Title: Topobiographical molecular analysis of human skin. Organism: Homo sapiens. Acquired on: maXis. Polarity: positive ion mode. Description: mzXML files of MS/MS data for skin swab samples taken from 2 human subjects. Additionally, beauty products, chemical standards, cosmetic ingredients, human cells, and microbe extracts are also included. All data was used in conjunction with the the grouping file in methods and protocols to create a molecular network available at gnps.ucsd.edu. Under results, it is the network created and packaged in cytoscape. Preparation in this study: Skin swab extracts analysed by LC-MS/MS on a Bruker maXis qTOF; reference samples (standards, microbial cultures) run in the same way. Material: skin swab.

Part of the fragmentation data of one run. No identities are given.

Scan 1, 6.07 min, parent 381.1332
m/z 105.032(999)  163.075(447)  310.054(418)  252.007(215)  164.077(179)  106.038(175)  233.998(175)  270.017(166)  316.001(158)  374.046(146)  211.980(138)  272.025(106)  266.034(93)  222.004(89)  229.989(89)  271.023(89)  311.045(89)  339.033(89)  375.064(89)  155.074(85)  328.062(85)  224.167(81)

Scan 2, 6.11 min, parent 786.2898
m/z 444.098(999)  462.106(467)  463.107(411)  105.034(390)  445.096(306)  179.002(254)  163.075(207)  446.096(130)  197.012(121)  160.991(105)  283.025(90)  784.562(90)  313.133(84)  215.019(77)  362.123(77)  180.014(74)  249.080(74)  275.018(74)  301.101(74)  338.184(74)  340.063(74)  444.166(74)

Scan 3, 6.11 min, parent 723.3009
m/z 381.110(999)  382.113(322)  383.113(151)  365.134(62)  379.154(41)  384.109(30)  385.236(29)  385.131(28)  164.080(24)  149.103(23)  187.107(23)  344.119(23)  407.208(22)  137.141(21)  187.077(21)  249.149(21)  380.151(21)  544.203(20)  106.034(19)  181.056(19)  357.165(19)  371.120(19)

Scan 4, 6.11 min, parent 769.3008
m/z 427.106(999)  428.111(222)  445.112(126)  446.118(124)  365.131(92)  160.990(66)  197.013(62)  558.273(62)  179.002(60)  414.694(60)  443.718(57)  445.177(57)  586.726(57)  601.332(57)  105.035(55)  381.112(55)  446.079(55)  174.064(53)  270.016(53)  271.141(53)  362.120(53)  423.187(53)

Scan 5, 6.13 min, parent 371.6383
m/z 105.034(999)  163.074(963)  370.113(919)  164.079(248)  295.034(109)  309.099(87)  352.298(74)  193.006(67)  95.055(60)  248.077(60)  243.069(58)  209.008(56)  239.995(56)  270.012(56)  106.037(54)  194.979(54)  220.033(54)  310.082(54)  164.978(51)  196.025(51)  233.035(51)  235.006(51)

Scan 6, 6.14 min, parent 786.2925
m/z 444.097(999)  462.106(757)  445.097(273)  463.108(267)  163.076(245)  105.034(202)  160.990(149)  446.102(133)  464.119(130)  319.056(127)  365.139(115)  448.092(99)  160.952(93)  95.086(81)  225.130(81)  360.694(81)  518.243(81)  322.074(78)  543.197(78)  620.825(78)  180.006(74)  221.099(74)

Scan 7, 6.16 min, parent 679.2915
m/z 365.135(999)  337.105(340)  366.139(199)  338.108(78)  367.138(35)  339.108(22)  677.421(21)  333.197(19)  319.193(17)  544.314(14)  337.207(13)  281.100(13)  344.198(13)  195.096(12)  575.400(12)  297.188(12)  259.172(11)  295.094(11)  365.229(11)  375.191(11)  209.118(11)  353.208(11)

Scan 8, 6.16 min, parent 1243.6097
m/z 1123.493(999)  1184.518(844)  1004.465(788)  1063.468(690)  763.359(661)  1240.578(619)  353.238(605)  883.395(605)  1183.506(605)  381.258(591)  1124.490(591)  1003.452(563)  119.085(521)  944.406(521)  156.086(506)  824.399(492)  959.492(492)  1064.553(492)  1066.470(478)  207.110(464)  442.278(464)  622.352(450)

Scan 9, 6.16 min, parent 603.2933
m/z 365.136(999)  366.136(214)  261.110(166)  337.104(75)  323.173(42)  363.248(42)  574.275(42)  259.088(40)  262.114(40)  333.201(40)  166.088(38)  245.170(38)  309.250(38)  197.084(37)  233.151(37)  263.133(37)  327.186(37)  547.343(37)  587.265(37)  267.168(35)  326.290(35)  334.152(35)

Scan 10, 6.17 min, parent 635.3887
m/z 365.136(999)  366.138(254)  337.098(143)  243.162(108)  338.111(108)  367.139(105)  337.201(95)  633.376(86)  358.199(82)  195.958(79)  265.140(79)  297.222(79)  633.783(79)  135.109(76)  205.100(76)  252.190(76)  261.032(76)  337.245(76)  368.149(76)  499.797(76)  617.371(76)  193.025(73)

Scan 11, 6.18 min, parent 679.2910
m/z 365.136(999)  337.105(353)  366.138(207)  338.108(85)  367.136(27)  677.344(20)  339.108(19)  677.390(17)  435.331(13)  413.209(12)  543.262(12)  676.380(12)  399.168(12)  365.982(12)  301.215(11)  598.384(11)  266.070(11)  287.185(11)  429.052(11)  475.813(11)  622.902(11)  241.201(10)

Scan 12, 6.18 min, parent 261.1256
m/z 173.139(999)  109.099(884)  209.144(884)  227.163(846)  187.115(768)  211.043(730)  259.112(730)

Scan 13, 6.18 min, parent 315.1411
m/z 149.058(999)  105.033(417)  106.034(120)  190.121(91)  74.954(88)  133.099(88)  93.069(78)  216.075(78)  313.275(68)  104.974(65)  150.064(65)  217.193(65)  299.076(65)  130.997(62)  211.031(62)  237.212(62)  271.255(62)  279.226(49)

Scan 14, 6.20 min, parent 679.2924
m/z 365.136(999)  337.104(598)  366.139(350)  338.107(153)  367.142(71)  337.207(47)  223.141(44)  675.393(35)  241.191(33)  233.084(29)  676.468(29)  187.125(28)  242.218(28)  298.265(28)  349.232(28)  91.056(27)  318.181(27)  339.110(27)  596.388(27)  164.101(25)  181.098(25)  255.135(25)

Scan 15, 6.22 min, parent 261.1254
m/z 175.112(999)  245.223(888)  245.042(851)  259.101(777)  133.103(703)  136.118(703)  149.097(703)  113.054(666)  121.099(666)

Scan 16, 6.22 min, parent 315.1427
m/z 149.060(999)  105.033(444)  150.065(303)  279.231(123)  280.243(103)  203.177(74)  205.078(72)  190.171(69)  263.156(69)  91.054(66)  223.201(66)  245.228(66)  246.226(66)  251.108(66)  123.117(63)  115.075(60)  149.025(60)  211.167(60)  217.193(60)  255.094(60)  296.139(60)  95.084(57)

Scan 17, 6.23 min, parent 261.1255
m/z 188.005(999)  135.118(892)  187.077(856)  259.117(821)  187.109(785)  99.009(749)  239.001(749)  197.043(713)  203.103(713)  225.148(713)  227.166(713)  259.090(713)  109.101(678)  218.147(678)  258.043(678)

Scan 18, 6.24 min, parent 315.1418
m/z 149.060(999)  105.034(545)  150.061(190)  285.185(85)  265.137(76)  262.077(73)  161.099(70)  181.128(70)  211.057(70)  185.088(67)  263.227(67)  169.128(64)  308.174(64)  96.952(62)  151.980(62)  193.152(62)  199.113(62)  245.222(62)  113.875(59)  195.083(56)  242.199(56)  244.103(56)

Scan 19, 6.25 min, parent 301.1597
m/z 245.072(999)  125.129(512)  239.133(412)  109.099(399)  290.700(350)  127.015(337)  267.229(300)  226.202(287)  229.124(287)  258.144(287)  147.078(275)  153.127(275)  201.184(275)  238.162(275)  257.191(275)  263.098(275)  133.085(262)  193.166(262)  149.132(250)  165.126(250)  211.164(250)  225.177(250)

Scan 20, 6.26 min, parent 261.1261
m/z 257.140(999)  166.060(920)  205.160(657)  127.109(631)  188.109(605)  209.161(605)  155.072(552)  238.169(552)  259.114(526)  105.070(500)  225.147(500)  244.218(500)  239.126(368)

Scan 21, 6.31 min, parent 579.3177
m/z 301.141(999)  302.144(209)  577.339(157)  337.102(100)  124.074(64)  206.090(64)  280.169(62)  275.198(59)  279.228(59)  284.231(59)  309.274(59)  225.112(57)  232.135(57)  277.156(57)  396.712(57)  223.144(54)  241.074(54)  338.113(54)  376.255(54)  414.701(54)  133.089(51)  149.026(51)

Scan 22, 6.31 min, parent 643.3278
m/z 365.135(999)  366.138(298)  263.143(90)  329.148(77)  277.179(74)  525.338(71)  212.055(68)  364.139(68)  133.085(63)  189.094(63)  203.137(63)  448.139(63)  137.132(60)  159.106(60)  211.112(60)  222.138(60)  426.215(60)  588.436(60)  619.552(60)  641.051(60)  149.058(57)  275.166(57)

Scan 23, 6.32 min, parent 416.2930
m/z 319.284(999)  320.286(309)  133.087(253)  151.096(187)  163.078(133)  141.114(122)  336.307(77)  183.057(74)  374.232(74)  257.114(68)  322.190(68)  414.292(68)  115.072(65)  207.116(65)  223.031(65)  299.220(65)  125.000(62)  144.911(62)  170.203(60)  227.112(60)  321.299(60)  327.199(60)

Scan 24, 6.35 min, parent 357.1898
m/z 163.074(999)  105.032(378)  177.090(191)  119.048(68)  269.219(66)  126.109(61)  239.019(61)  119.080(57)  355.277(57)  213.183(52)  340.356(52)  159.119(50)  233.242(50)  311.053(50)  277.215(48)  295.152(48)  135.051(46)  302.182(46)  318.259(43)

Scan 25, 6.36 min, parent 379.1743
m/z 339.156(999)  341.171(816)  363.304(775)  195.108(591)  177.112(530)  183.014(510)  231.145(510)  133.085(448)  223.164(448)  295.216(448)  269.226(428)  310.188(428)  335.211(428)  342.207(428)  364.317(428)  109.068(408)  221.191(408)  276.140(408)  364.287(408)  249.146(387)  251.152(387)  353.208(387)

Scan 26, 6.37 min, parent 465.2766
m/z 385.293(999)  386.294(337)  463.303(135)  387.297(111)  462.161(99)  199.127(90)  448.278(87)  385.431(75)  283.175(72)  442.199(72)  169.020(69)  173.129(69)  414.143(69)  419.180(66)  463.262(66)  115.115(63)  293.048(60)  363.290(60)  385.197(60)  413.265(60)  432.093(60)  243.122(57)

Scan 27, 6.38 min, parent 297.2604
m/z 183.138(999)  251.237(691)  184.141(198)  252.242(167)  169.159(162)  279.231(160)  233.224(118)  123.116(70)  181.157(70)  121.106(67)  151.108(65)  137.059(55)  261.215(55)  153.089(51)  131.081(48)  171.104(48)  195.129(48)  161.131(46)  168.147(46)  201.167(46)  263.217(46)  193.157(44)

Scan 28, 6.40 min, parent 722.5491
m/z 379.152(999)  380.152(915)  365.138(520)  92.060(271)  240.118(271)  102.065(260)  171.123(260)  345.208(260)  679.292(260)  189.168(250)  461.295(250)  131.072(239)  205.106(239)  223.126(239)  580.342(239)  591.377(239)  705.477(239)  125.093(229)  142.058(229)  147.078(229)  718.976(229)  132.093(218)

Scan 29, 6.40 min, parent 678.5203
m/z 365.134(999)  337.106(506)  366.139(219)  661.447(138)  291.229(70)  349.188(69)  365.229(66)  165.088(61)  338.110(60)  147.080(56)  339.163(53)  281.241(50)  662.449(50)  163.149(45)  247.202(45)  121.065(44)  149.061(44)  260.158(44)  363.233(44)  367.144(44)  253.151(42)  243.116(41)

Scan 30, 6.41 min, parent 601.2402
m/z 365.134(999)  261.110(577)  594.398(362)  593.921(262)  366.139(214)  164.079(201)  584.382(181)  362.229(174)  230.049(168)  171.030(161)  133.088(154)  149.056(154)  227.139(154)  233.178(154)  234.945(154)  312.243(154)  315.307(154)  580.002(154)  581.032(154)  599.305(154)  172.940(147)  125.095(141)

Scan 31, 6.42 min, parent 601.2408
m/z 365.139(999)  366.140(232)  261.109(207)  273.096(143)  593.924(139)  598.401(139)  215.135(135)  183.218(118)  133.085(114)  406.222(114)  298.740(110)  586.952(110)  599.071(110)  109.103(105)  124.077(105)  221.138(105)  259.165(105)  295.698(105)  471.571(105)  164.078(101)  177.112(101)  199.040(101)

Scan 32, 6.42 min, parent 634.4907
m/z 617.425(999)  337.106(504)  618.434(376)  260.280(272)  133.085(264)  631.410(256)  374.240(248)  355.187(240)  102.053(232)  247.207(224)  478.514(224)  136.969(216)  346.969(208)  353.221(208)  367.177(208)  93.067(200)  230.142(200)  464.718(200)  234.035(192)  391.871(192)  411.303(192)  442.324(192)

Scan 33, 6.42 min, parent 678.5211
m/z 365.137(999)  337.103(664)  366.138(300)  661.453(129)  338.110(103)  367.138(103)  247.207(66)  495.920(63)  339.161(59)  99.045(57)  565.843(57)  663.463(57)  397.235(53)  133.087(52)  335.185(52)  190.083(48)  275.153(48)  321.199(48)  603.415(48)  221.135(46)  350.697(46)  381.231(46)

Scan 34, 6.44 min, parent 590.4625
m/z 573.399(999)  133.086(600)  574.398(491)  365.133(320)  175.094(251)  177.113(245)  295.162(240)  448.257(240)  221.139(228)  255.162(206)  447.260(206)  210.122(194)  335.263(183)  300.291(177)  458.788(177)  149.098(171)  222.150(171)  587.024(166)  188.106(160)  373.026(160)  529.371(160)  575.397(160)

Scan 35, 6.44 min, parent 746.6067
m/z 744.545(999)  132.096(874)  285.009(799)  729.530(650)  177.091(624)  314.750(624)  636.714(624)  131.072(599)  133.085(599)  217.129(599)  261.115(599)  279.843(599)  311.021(599)  367.135(575)  386.060(575)  485.297(575)  539.006(575)  347.043(550)  407.284(550)  430.206(550)  480.582(550)  117.090(524)

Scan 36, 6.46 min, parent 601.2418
m/z 365.136(999)  366.140(301)  261.109(243)  133.086(212)  598.408(204)  594.415(158)  163.077(150)  589.891(150)  593.898(143)  381.079(127)  471.045(120)  232.121(112)  343.277(112)  221.142(108)  461.770(108)  516.294(104)  155.109(100)  203.131(100)  596.395(100)  199.130(96)  317.702(96)  371.138(96)

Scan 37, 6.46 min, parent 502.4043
m/z 407.338(999)  485.344(439)  486.348(363)  424.364(352)  359.206(349)  408.340(288)  487.353(162)  261.110(158)  239.146(126)  291.229(126)  118.078(119)  421.307(115)  265.157(108)  348.118(108)  499.233(108)  472.297(101)  425.375(97)  90.046(93)  360.217(93)  323.187(90)  169.095(86)  250.113(83)

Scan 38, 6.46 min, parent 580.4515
m/z 149.058(999)  163.075(629)  578.861(569)  341.100(523)  571.906(397)  573.409(390)  578.358(344)  267.154(318)  133.087(298)  105.032(278)  574.363(258)  339.108(251)  576.889(232)  574.896(225)  338.103(212)  577.347(212)  365.142(205)  124.079(192)  308.118(185)  519.312(185)  568.926(185)  243.153(179)

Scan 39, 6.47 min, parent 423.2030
m/z 239.143(999)  407.337(980)  133.082(754)  271.164(754)  155.113(603)  406.203(490)  153.021(471)  179.001(452)  324.228(452)  107.085(434)  145.014(434)  303.244(434)  339.156(415)  113.129(377)  126.979(377)  131.001(377)  224.101(377)  259.002(377)  343.253(377)  106.038(358)  183.967(358)  205.009(358)

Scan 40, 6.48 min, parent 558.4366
m/z 549.882(999)  261.109(804)  556.356(743)  550.893(585)  554.874(451)  552.374(427)  527.833(366)  550.387(366)  361.132(353)  448.766(353)  262.110(341)  319.228(329)  203.083(317)  317.698(317)  331.204(317)  506.792(317)  99.029(292)  320.220(292)  552.855(292)  556.866(292)  319.196(280)  496.163(280)

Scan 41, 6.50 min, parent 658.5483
m/z 656.492(999)  459.291(929)  642.495(802)  641.484(685)  133.087(639)  365.137(557)  417.699(430)  315.293(406)  271.262(395)  337.102(383)  166.091(348)  366.152(348)  371.215(337)  397.243(337)  261.163(325)  409.140(325)  617.411(325)  639.473(325)  642.154(313)  227.226(302)  383.159(302)  472.755(302)

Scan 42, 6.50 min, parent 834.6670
m/z 817.587(999)  177.112(829)  832.594(659)  567.249(638)  249.042(595)  123.117(574)  449.943(574)  127.111(553)  265.082(553)  289.221(553)  518.347(553)  625.813(553)  189.127(531)  279.092(531)  501.150(531)  665.834(531)  283.102(510)  355.180(510)  365.152(510)  458.239(510)  309.226(489)  488.228(489)

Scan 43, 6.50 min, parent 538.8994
m/z 536.390(999)  536.892(786)  537.388(643)  527.876(628)  528.380(415)  530.349(410)  133.085(277)  537.328(218)  265.166(203)  375.197(193)  530.856(193)  529.401(173)  337.102(168)  528.868(168)  510.004(143)  199.133(134)  213.168(129)  243.150(129)  102.067(124)  297.266(124)  450.277(124)  519.856(124)

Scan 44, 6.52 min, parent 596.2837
m/z 163.075(999)  149.059(599)  105.033(485)  341.100(340)  193.086(270)  221.117(176)  342.102(105)  369.134(101)  164.078(96)  399.140(94)  106.038(64)  370.132(52)  415.250(50)  265.147(49)  150.062(43)  194.088(43)  413.161(41)  343.107(39)  473.347(39)  580.215(37)  392.746(32)  91.054(31)

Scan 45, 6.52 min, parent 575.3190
m/z 149.058(999)  163.073(801)  337.106(684)  283.159(541)  471.327(520)  239.081(452)  494.306(417)  365.138(404)  491.338(404)  261.107(397)  105.034(390)  133.088(356)  265.146(321)  366.139(294)  573.394(280)  456.338(274)  227.200(267)  455.337(267)  193.086(246)  195.060(246)  452.303(246)  492.337(239)

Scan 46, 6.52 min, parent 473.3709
m/z 133.086(999)  373.215(986)  188.103(973)  276.156(714)  177.110(649)  155.098(623)  221.142(597)  464.308(519)  127.147(506)  232.130(467)  115.976(389)  252.161(376)  210.111(363)  199.128(350)  265.164(337)  466.340(337)  117.071(324)  163.078(324)  164.108(324)  273.697(324)  362.687(324)  153.131(312)

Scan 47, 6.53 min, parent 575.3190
m/z 261.107(999)  163.074(736)  337.102(701)  232.122(596)  283.155(570)  365.132(552)  149.061(508)  105.032(465)  195.053(429)  193.087(412)  142.939(403)  265.146(403)  455.338(377)  492.343(377)  177.109(368)  239.089(368)  309.141(351)  456.333(307)  495.399(307)  372.227(298)  491.342(289)  183.105(281)

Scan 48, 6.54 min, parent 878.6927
m/z 861.607(999)  177.109(650)  133.082(469)  315.291(433)  598.229(373)  629.734(325)  125.142(313)  131.067(313)  639.316(313)  486.318(301)  732.071(289)  283.176(277)  325.023(277)  400.380(277)  407.012(277)  447.378(277)  619.260(277)  852.818(277)  401.248(265)  639.758(265)  827.351(265)  107.085(253)

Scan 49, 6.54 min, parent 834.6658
m/z 817.589(999)  177.108(539)  309.195(513)  818.588(447)  819.576(447)  831.554(421)  293.695(394)  190.083(368)  427.170(355)  362.282(342)  639.275(342)  819.637(342)  418.882(328)  422.034(328)  216.939(315)  219.129(315)  265.179(315)  365.130(315)  137.066(302)  465.143(302)  571.595(302)  141.071(289)

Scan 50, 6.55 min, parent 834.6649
m/z 817.589(999)  133.085(473)  818.592(442)  636.383(252)  427.145(244)  832.556(244)  316.291(236)  712.492(236)  321.987(221)  556.255(221)  343.271(206)  559.298(206)  106.036(198)  555.800(198)  654.009(198)  143.091(191)  689.895(191)  509.266(183)  117.090(175)  177.111(175)  266.161(175)  310.184(175)

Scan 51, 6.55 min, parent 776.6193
m/z 759.545(999)  773.560(914)  760.543(478)  774.556(436)  265.167(372)  221.136(330)  463.279(287)  483.040(287)  660.212(287)  240.149(276)  535.297(276)  611.644(276)  681.377(276)  251.176(266)  275.147(266)  90.065(255)  133.087(255)  397.255(255)  407.349(255)  539.409(255)  636.609(255)  92.057(244)

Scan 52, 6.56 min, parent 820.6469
m/z 133.088(999)  818.586(888)  804.562(844)  817.587(821)  803.559(755)  131.065(600)  343.901(600)  246.164(577)  281.262(577)  434.315(577)  568.268(577)  156.066(555)  177.115(555)  635.395(555)  650.957(555)  301.288(533)  510.433(510)  513.253(510)  654.269(510)  732.765(510)  155.123(488)  193.116(488)

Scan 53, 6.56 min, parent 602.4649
m/z 365.136(999)  261.110(470)  366.136(411)  593.909(370)  233.081(325)  133.085(221)  594.925(212)  594.420(185)  596.889(176)  479.176(172)  243.102(167)  381.092(167)  582.341(136)  263.114(131)  280.273(122)  517.363(122)  267.093(118)  409.112(118)  131.069(113)  233.172(113)  240.112(113)  301.163(113)

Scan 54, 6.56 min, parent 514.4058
m/z 505.864(999)  414.761(459)  508.346(422)  506.860(340)  406.244(326)  507.370(326)  512.418(266)  506.359(259)  133.085(237)  301.225(229)  479.341(229)  506.465(229)  383.233(207)  417.740(200)  339.242(192)  448.531(192)  511.375(192)  155.099(185)  415.266(185)  303.192(178)  386.803(178)  401.236(178)

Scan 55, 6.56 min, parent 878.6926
m/z 862.622(999)  861.613(955)  233.075(608)  653.597(608)  863.617(586)  113.133(565)  251.099(543)  709.910(543)  105.068(521)  123.078(521)  155.089(521)  365.134(521)  517.320(521)  107.046(500)  175.107(500)  309.194(500)  399.056(500)  670.810(500)  726.380(500)  328.203(478)  551.328(478)  673.635(478)

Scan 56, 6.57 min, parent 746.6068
m/z 729.535(999)  730.531(456)  353.219(380)  271.258(280)  133.082(269)  177.113(269)  415.264(216)  221.136(204)  327.204(199)  161.114(193)  408.232(187)  686.520(187)  265.164(181)  168.108(175)  433.065(158)  161.056(152)  309.189(152)  355.142(152)  318.205(146)  517.736(146)  412.760(140)  481.263(140)

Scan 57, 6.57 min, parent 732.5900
m/z 715.516(999)  729.536(823)  716.524(814)  221.135(796)  730.546(481)  133.086(398)  205.144(379)  309.187(370)  548.339(342)  175.095(333)  265.159(333)  397.245(324)  365.135(296)  427.266(250)  266.170(240)  327.185(240)  727.473(240)  257.252(231)  163.073(222)  177.113(222)  353.214(222)  423.273(222)

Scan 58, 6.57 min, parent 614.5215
m/z 597.455(999)  415.250(613)  337.103(434)  177.112(406)  133.086(324)  416.251(317)  604.383(296)  598.458(289)  271.267(248)  533.356(248)  135.079(234)  189.042(207)  431.188(207)  593.875(207)  298.739(193)  524.821(193)  261.199(179)  595.447(179)  604.872(179)  232.128(172)  287.177(165)  536.383(165)

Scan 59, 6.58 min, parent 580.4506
m/z 571.901(999)  133.085(679)  572.413(594)  221.139(372)  572.901(320)  577.309(281)  574.379(261)  480.819(248)  338.108(242)  309.171(235)  177.109(222)  507.271(222)  365.133(209)  578.428(202)  364.773(189)  539.842(189)  89.060(183)  325.167(176)  117.091(170)  227.229(170)  375.214(170)  391.195(170)

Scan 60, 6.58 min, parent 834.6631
m/z 817.581(999)  818.582(788)  353.211(433)  497.941(400)  131.090(377)  679.779(344)  133.088(300)  151.116(300)  369.226(288)  450.272(288)  831.497(288)  599.315(277)  747.468(277)  113.131(266)  282.878(266)  354.217(266)  648.316(266)  177.110(255)  657.135(255)  733.497(255)  293.204(244)  309.183(244)

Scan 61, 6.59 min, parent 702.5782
m/z 685.508(999)  365.137(406)  686.516(383)  133.085(296)  605.429(189)  221.142(148)  315.289(144)  271.264(137)  177.113(121)  163.077(105)  700.516(103)  227.236(96)  359.315(96)  397.239(91)  343.151(87)  503.266(80)  265.158(75)  340.129(73)  503.305(73)  687.515(66)  553.423(64)  566.335(64)

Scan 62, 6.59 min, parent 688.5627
m/z 177.113(999)  671.489(772)  672.493(746)  221.137(389)  133.088(376)  685.505(279)  309.189(253)  310.205(246)  301.276(240)  682.462(233)  258.246(227)  257.247(220)  607.432(214)  365.248(201)  315.284(195)  554.441(188)  184.216(175)  287.185(175)  271.263(169)  336.172(169)  674.502(169)  504.307(162)

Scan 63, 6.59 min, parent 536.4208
m/z 527.874(999)  528.371(491)  133.086(433)  528.878(354)  530.352(271)  428.265(206)  177.108(192)  519.353(161)  530.849(151)  437.282(148)  124.080(141)  534.602(131)  221.137(127)  333.181(124)  144.072(106)  337.114(106)  529.385(106)  415.268(103)  533.390(100)  188.095(96)  353.223(96)  437.772(96)
